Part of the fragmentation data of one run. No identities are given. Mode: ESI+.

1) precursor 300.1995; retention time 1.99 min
91.0382	9
115.0404	13
123.1147	13
143.0959	24
193.1383	37
202.1041	13
216.1229	29
245.1490	13
250.1495	13
300.1986	100

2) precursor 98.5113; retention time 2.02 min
87.0053	100
90.9469	86
93.0137	55
96.0078	84

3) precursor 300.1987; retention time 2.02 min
102.0907	12
123.1145	6
159.0598	7
193.1355	14
197.0561	6
202.1020	14
203.1025	7
211.1356	6
216.1202	11
300.1973	100

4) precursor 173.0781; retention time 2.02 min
130.0610	4
134.9472	5
138.0243	3
148.0153	4
149.9008	3
149.9365	7
150.0164	12
150.0590	4
162.9880	2
173.0782	100

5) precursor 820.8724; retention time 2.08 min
120.0791	9
172.0709	8
175.1044	12
217.0799	10
244.0947	8
289.1442	15
452.1806	11
747.3084	8
811.9743	10
820.8780	100

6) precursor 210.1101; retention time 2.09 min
84.9621	16
150.0562	9
151.0907	8
167.0169	6
168.9236	8
168.9668	7
172.9670	11
186.9260	27
190.0837	6
210.1069	100

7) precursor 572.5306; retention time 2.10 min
149.0123	11
259.0977	10
307.1594	13
395.4816	11
457.7188	10
512.2042	12
526.5032	100
527.0157	41
535.5047	20
565.9631	18

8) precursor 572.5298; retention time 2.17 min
166.9837	15
438.9727	15
453.9742	14
526.3677	14
526.4437	29
526.5034	100
547.0193	20
562.7031	15
569.3113	73
570.3227	23

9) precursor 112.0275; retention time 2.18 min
75.0119	9
79.0176	7
88.0202	46
93.0212	8
106.0294	11
107.0125	15
109.0194	8
112.0275	100

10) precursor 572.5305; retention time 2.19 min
131.0017	25
231.1044	13
287.9554	12
359.9606	13
417.6620	15
451.4948	12
526.5080	100
527.0089	16
567.2766	13
569.3014	13

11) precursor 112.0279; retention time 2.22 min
79.0189	27
93.0199	26
97.0096	27
97.0270	21
98.0093	30
99.0215	22
100.0328	12
101.0300	26
109.0097	18
112.0276	100

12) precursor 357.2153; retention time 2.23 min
143.0956	29
159.0653	31
164.0417	14
202.1110	19
216.1226	37
250.1559	71
276.1174	15
337.2010	15
355.2435	26
357.2177	100

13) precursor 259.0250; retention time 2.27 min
113.9682	13
139.1153	16
149.0101	29
167.0223	17
184.9872	9
203.0022	24
223.0487	100
231.9130	10
257.2408	15
259.0262	31

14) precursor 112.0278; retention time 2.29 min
79.0169	9
83.9965	16
88.0246	97
90.0154	18
93.0203	43
97.0272	19
100.0312	40
107.0081	14
112.0280	100

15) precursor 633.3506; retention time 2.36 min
89.0588	10
133.0837	14
448.2505	6
611.3566	7
622.3445	18
622.8518	13
623.3697	7
630.3318	22
630.8599	18
633.3424	100

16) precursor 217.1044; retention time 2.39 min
88.9500	2
140.9960	2
156.0451	2
159.0043	2
174.0561	2
175.0913	2
177.0074	3
182.9776	2
184.9592	2
217.1049	100

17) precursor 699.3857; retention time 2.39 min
87.0419	4
90.0613	4
133.0814	5
481.2612	5
688.3931	16
688.8901	9
696.3685	21
696.8771	24
697.3867	14
699.3815	100

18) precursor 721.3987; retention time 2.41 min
89.0598	8
133.0868	15
699.9120	4
710.4044	10
710.9063	14
711.4035	5
718.3876	37
718.9076	47
719.4070	23
721.3928	100

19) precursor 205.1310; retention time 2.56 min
141.0342	8
146.0557	8
177.1265	10
178.1242	7
184.0734	9
186.9517	3
198.9927	13
205.1297	100

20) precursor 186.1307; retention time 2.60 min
75.0280	24
93.0370	17
121.0639	24
121.9852	15
128.9475	12
163.1139	100
164.1159	30
181.1223	34
182.1290	13
186.1305	32

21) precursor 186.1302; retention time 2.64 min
99.0663	9
127.0905	20
145.1029	17
162.0087	11
163.1142	100
164.1219	23
181.0986	8
181.1264	11
181.9518	9
186.1321	59

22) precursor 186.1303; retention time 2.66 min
75.0248	22
127.0984	12
131.0026	13
140.0224	11
141.0462	13
154.9332	12
162.0059	16
163.1150	100
177.0194	13
186.1318	34

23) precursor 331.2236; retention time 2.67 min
130.0491	35
142.0461	21
156.0678	79
159.9994	55
172.0110	22
173.0901	30
184.0633	100
185.0620	36
307.2102	36
314.0807	30

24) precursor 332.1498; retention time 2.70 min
149.0580	7
160.0026	20
171.0090	7
183.1854	6
184.0588	9
220.0278	5
238.0297	5
314.0798	6
330.2199	5
332.1488	100

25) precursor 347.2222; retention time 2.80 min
101.0580	7
121.0632	11
159.1115	6
171.1205	14
269.1873	7
293.1985	11
311.1941	7
329.2094	23
345.2010	9
347.2216	100

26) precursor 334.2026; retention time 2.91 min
114.0536	7
133.0301	14
162.0553	8
176.0724	20
222.0755	15
274.8711	7
311.0714	7
332.0932	7
332.2223	7
334.2073	100

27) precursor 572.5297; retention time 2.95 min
130.9991	13
149.0104	18
451.9875	16
525.3287	15
526.5082	100
528.9966	14
531.4986	18
565.9579	13
568.5749	14
569.2769	13

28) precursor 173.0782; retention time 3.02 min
112.0311	2
122.0189	2
131.9214	2
132.0044	7
149.9414	5
150.0150	11
167.9509	2
173.0768	100

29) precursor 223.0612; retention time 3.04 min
113.0590	59
132.9379	100
137.0002	77
159.9828	79
182.9776	64
188.9838	72
191.0018	74
195.1141	72
200.9691	62
207.0320	90

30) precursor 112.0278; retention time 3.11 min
88.0244	55
93.0187	13
93.0934	14
97.0091	16
112.0274	100

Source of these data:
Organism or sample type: Mus musculus
Instrument: maXis
Preparation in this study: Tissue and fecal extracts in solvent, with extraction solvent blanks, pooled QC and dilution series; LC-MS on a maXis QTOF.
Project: CalTech murine model autism study
Accession: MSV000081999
